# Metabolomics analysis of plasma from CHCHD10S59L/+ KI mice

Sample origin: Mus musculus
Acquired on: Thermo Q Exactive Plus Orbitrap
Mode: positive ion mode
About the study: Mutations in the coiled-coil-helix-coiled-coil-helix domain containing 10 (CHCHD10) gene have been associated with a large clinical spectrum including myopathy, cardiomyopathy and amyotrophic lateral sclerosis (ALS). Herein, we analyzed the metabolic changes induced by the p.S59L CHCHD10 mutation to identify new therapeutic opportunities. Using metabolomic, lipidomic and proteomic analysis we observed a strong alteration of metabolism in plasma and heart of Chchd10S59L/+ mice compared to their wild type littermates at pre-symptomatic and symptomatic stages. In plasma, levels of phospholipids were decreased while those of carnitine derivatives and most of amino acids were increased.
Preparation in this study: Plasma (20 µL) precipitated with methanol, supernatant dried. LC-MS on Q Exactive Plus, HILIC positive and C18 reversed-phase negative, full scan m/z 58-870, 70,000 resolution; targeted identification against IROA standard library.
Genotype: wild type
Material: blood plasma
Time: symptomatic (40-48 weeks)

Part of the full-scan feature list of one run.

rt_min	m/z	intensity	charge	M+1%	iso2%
1.32	197.154	1.6e6	-	-	-
1.32	421.354	1.4e6	-	-	-
1.32	623.501	1.2e6	-	-	-
1.32	421.380	1.2e6	1	43	-
1.32	324.135	1.1e6	-	-	-
1.32	425.412	1.1e6	-	-	-
1.32	460.328	8.8e5	-	-	-
1.32	282.207	8.6e5	-	-	-
1.32	217.155	7.6e5	-	-	-
1.32	207.139	6.9e5	-	-	-
1.32	421.187	6.6e5	-	-	-
1.32	263.129	6.5e5	-	-	-
1.32	443.336	6.1e5	-	-	-
1.32	373.307	6.0e5	-	-	-
1.32	416.229	5.6e5	-	-	-
1.32	284.186	4.2e5	-	-	-
1.33	355.296	2.4e6	1	25	-
1.33	306.207	2.2e6	-	-	-
1.33	344.244	2.0e6	-	-	-
1.33	452.396	1.9e6	-	-	-
1.33	278.095	1.8e6	-	-	-
1.33	203.140	1.8e6	-	-	-
1.33	266.212	1.8e6	-	-	-
1.33	334.236	1.6e6	-	-	-
1.33	207.123	1.6e6	-	-	-
1.33	238.181	1.5e6	-	-	-
1.33	347.223	1.5e6	-	-	-
1.33	359.328	1.4e6	-	-	-
1.33	353.244	1.2e6	-	-	-
1.33	274.217	1.2e6	-	-	-
1.33	381.349	9.7e5	-	-	-
1.33	336.253	9.0e5	-	-	-
1.33	540.236	8.9e5	-	-	-
1.33	511.412	8.7e5	-	-	-
1.33	298.166	8.6e5	-	-	-
1.33	221.154	8.5e5	-	-	-
1.33	223.989	7.5e5	-	-	-
1.33	338.234	7.5e5	-	-	-
1.33	280.092	7.1e5	-	-	-
1.33	266.176	6.9e5	-	-	-
1.33	237.149	5.8e5	-	-	-
1.33	186.982	5.2e5	-	-	-
1.33	423.396	5.1e5	-	-	-
1.33	289.181	5.0e5	-	-	-
1.33	267.196	4.8e5	-	-	-
1.33	321.182	4.6e5	-	-	-
1.33	248.165	4.0e5	-	-	-
1.33	324.218	2.5e6	-	-	-
1.33	242.176	1.5e6	-	-	-
1.33	342.229	1.1e6	-	-	-
1.33	252.160	8.0e5	-	-	-
1.33	281.187	7.8e5	-	-	-
1.33	243.088	6.7e5	-	-	-
1.33	160.076	5.2e5	-	-	-
1.33	369.276	4.6e5	-	-	-
1.33	230.176	1.2e6	-	-	-
1.33	113.964	1.1e6	-	-	-
1.33	227.140	8.6e5	-	-	-
1.33	159.970	7.8e5	-	-	-
1.33	264.160	7.0e5	-	-	-
1.33	309.218	5.6e5	-	-	-
1.33	358.224	4.8e5	-	-	-
1.34	177.128	2.0e6	-	-	-
1.34	159.117	1.8e6	-	-	-
1.34	208.170	1.8e6	-	-	-
1.34	142.159	1.2e6	-	-	-
1.34	224.165	8.9e5	-	-	-
1.34	451.392	7.3e5	-	-	-
1.34	284.069	6.7e5	-	-	-
1.34	141.984	6.4e5	-	-	-
1.34	197.118	6.4e5	-	-	-
1.34	194.154	6.3e5	-	-	-
1.34	150.136	6.1e5	-	-	-
1.34	350.233	6.0e5	-	-	-
1.34	290.176	5.5e5	-	-	-
1.34	145.076	5.2e5	-	-	-
1.34	141.959	2.5e6	-	-	-
1.34	268.074	1.8e6	-	-	-
1.34	177.047	1.2e6	-	-	-
1.34	184.986	1.2e6	-	-	-
1.34	201.149	1.2e6	-	-	-
1.34	235.145	1.0e6	-	-	-
1.34	222.150	8.5e5	-	-	-
1.34	353.317	6.2e5	-	-	-
1.34	295.203	6.1e5	-	-	-
1.34	233.075	5.2e5	-	-	-
1.35	85.066	2.5e6	-	-	-
1.35	137.133	2.0e6	-	-	-
1.35	251.176	1.6e6	-	-	-
1.35	297.091	1.3e6	-	-	-
1.35	139.988	1.2e6	-	-	-
1.35	201.106	9.8e5	-	-	-
1.35	223.053	7.5e5	-	-	-
1.35	111.045	6.2e5	-	-	-
1.35	242.139	5.9e5	-	-	-
1.35	270.071	5.7e5	-	-	-
1.35	235.133	5.4e5	-	-	-
1.35	201.161	4.9e5	-	-	-
1.35	301.119	2.3e6	-	-	-
1.35	256.191	2.2e6	-	-	-
1.35	499.376	2.2e6	1	29	-
1.35	305.187	2.1e6	1	24	-
1.35	166.087	1.3e6	-	-	-
1.35	179.107	1.1e6	-	-	-
1.35	453.407	1.1e6	-	-	-
1.35	166.123	9.3e5	-	-	-
1.35	229.144	8.3e5	-	-	-
1.35	240.160	6.7e5	-	-	-
1.35	173.097	6.7e5	-	-	-
1.35	267.171	6.6e5	-	-	-
1.35	288.254	6.2e5	-	-	-
1.35	223.134	5.8e5	-	-	-
1.35	345.146	5.8e5	-	-	-
1.35	377.172	5.8e5	-	-	-
1.35	280.155	5.6e5	-	-	-
1.35	280.192	5.0e5	-	-	-
1.35	128.951	5.0e5	-	-	-
1.35	285.218	4.4e5	-	-	-
1.36	209.118	2.3e6	-	-	-
1.36	214.144	1.7e6	-	-	-
1.36	187.133	1.5e6	-	-	-
1.36	208.134	1.5e6	-	-	-
1.36	203.128	1.4e6	-	-	-
1.36	164.144	1.3e6	-	-	-
1.36	250.142	1.3e6	-	-	-
1.36	180.139	1.3e6	-	-	-
1.36	437.375	1.2e6	-	-	-
1.36	185.118	1.1e6	-	-	-
1.36	467.385	8.7e5	-	-	-
1.36	379.179	8.6e5	-	-	-
1.36	227.128	8.4e5	-	-	-
1.36	152.071	7.3e5	-	-	-
1.36	251.201	5.0e5	-	-	-
1.36	340.213	4.8e5	-	-	-
1.36	345.182	4.8e5	-	-	-
1.36	130.967	4.5e5	-	-	-
1.36	122.105	4.2e5	-	-	-
1.36	393.176	3.6e5	-	-	-
1.36	196.134	2.4e6	-	-	-
1.36	168.139	2.2e6	-	-	-
1.36	496.422	1.1e6	-	-	-
1.36	217.192	6.4e5	-	-	-
1.36	126.092	4.1e5	-	-	-
1.37	271.202	1.2e6	-	-	-
1.37	224.186	8.0e5	-	-	-
1.37	238.144	6.9e5	-	-	-
1.37	294.171	4.6e5	-	-	-
1.37	302.123	4.6e5	-	-	-
1.37	194.116	1.4e6	-	-	-
1.37	211.133	1.1e6	-	-	-
1.37	272.059	1.1e6	-	-	-
1.37	394.224	9.4e5	-	-	-
1.37	94.074	4.3e5	-	-	-
1.37	99.045	4.1e5	-	-	-
1.37	483.410	1.6e6	-	-	-
1.37	65.039	1.6e6	-	-	-
1.37	283.075	1.2e6	-	-	-
1.37	279.171	7.0e5	-	-	-
1.37	131.090	6.8e5	-	-	-
1.37	268.155	4.7e5	-	-	-
1.38	167.107	1.2e6	-	-	-
1.38	256.155	9.5e5	-	-	-
1.38	724.534	8.9e5	-	-	-
1.38	804.589	7.8e5	-	-	-
1.38	769.062	7.6e5	-	-	-
1.38	83.050	7.3e5	-	-	-
1.38	113.060	6.7e5	-	-	-
1.38	177.092	5.7e5	-	-	-
1.38	468.391	2.2e6	-	-	-
1.38	115.055	2.0e6	-	-	-
1.38	369.276	2.0e6	1	38	-
1.38	330.265	1.9e6	-	-	-
1.38	132.081	1.8e6	-	-	-
1.38	324.265	1.8e6	-	-	-
1.38	355.260	1.8e6	-	-	-
1.38	263.201	1.7e6	-	-	-
1.38	546.311	1.7e6	-	-	-
1.38	106.066	1.6e6	-	-	-
1.38	216.196	1.6e6	-	-	-
1.38	113.097	1.5e6	-	-	-
1.38	161.096	1.4e6	-	-	-
1.38	746.546	1.4e6	2	79	-
1.38	69.071	1.3e6	-	-	-
1.38	614.486	1.3e6	-	-	-
1.38	739.540	1.2e6	-	-	-
1.38	429.169	1.1e6	-	-	-
1.38	336.254	1.1e6	-	-	-
1.38	103.055	1.1e6	-	-	-
1.38	797.582	1.1e6	2	64	-
1.38	673.499	1.1e6	-	-	-
1.38	247.206	9.7e5	-	-	-
1.38	584.474	9.7e5	-	-	-
1.38	102.092	9.5e5	-	-	-
1.38	244.119	9.4e5	-	-	-
1.38	361.140	9.3e5	-	-	-
1.38	384.296	9.1e5	-	-	-
1.38	359.256	9.0e5	-	-	-
1.38	615.457	8.8e5	-	-	-
1.38	212.129	8.2e5	-	-	-
1.38	106.074	7.8e5	-	-	-
